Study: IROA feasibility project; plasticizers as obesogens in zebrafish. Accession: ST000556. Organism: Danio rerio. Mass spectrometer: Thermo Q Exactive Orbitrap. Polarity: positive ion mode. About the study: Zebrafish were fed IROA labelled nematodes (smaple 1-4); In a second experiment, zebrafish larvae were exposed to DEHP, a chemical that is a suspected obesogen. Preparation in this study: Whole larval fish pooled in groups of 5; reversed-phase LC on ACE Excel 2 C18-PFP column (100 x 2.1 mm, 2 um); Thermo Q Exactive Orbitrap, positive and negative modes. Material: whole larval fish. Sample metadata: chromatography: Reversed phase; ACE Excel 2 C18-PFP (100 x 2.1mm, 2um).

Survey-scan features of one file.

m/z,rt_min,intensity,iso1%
349.140,9.97,5.7e4,27
222.146,9.98,6.5e4,15
152.016,9.98,7.6e4,-
109.076,9.98,4.2e4,-
295.150,9.99,7.5e4,-
133.101,10.00,6.3e4,-
186.149,10.00,4.6e4,-
139.018,10.00,1.7e5,-
164.069,10.00,8.2e4,-
402.131,10.00,7.9e4,23
143.031,10.00,7.5e4,-
379.117,10.00,4.5e4,-
100.529,10.00,4.4e4,-
602.208,10.00,4.3e4,-
172.057,10.01,1.7e5,15
152.046,10.01,1.6e5,-
361.105,10.01,1.5e5,-
194.052,10.01,1.1e5,-
175.536,10.01,9.0e4,-
366.084,10.01,6.3e4,-
181.825,10.01,5.4e4,-
313.176,10.01,5.1e4,-
150.523,10.01,2.0e5,-
141.518,10.01,1.9e5,-
305.043,10.01,1.9e5,-
208.059,10.01,1.3e5,-
385.606,10.01,1.3e5,38
91.054,10.01,1.2e5,-
882.333,10.01,1.1e5,55
77.038,10.01,1.1e5,-
113.036,10.01,1.1e5,-
121.065,10.01,1.0e5,-
164.028,10.01,9.9e4,-
501.155,10.01,9.7e4,16
120.056,10.01,8.8e4,-
221.093,10.01,8.7e4,-
327.192,10.01,8.6e4,-
441.671,10.01,8.4e4,41
140.538,10.01,7.7e4,-
445.089,10.01,6.5e4,-
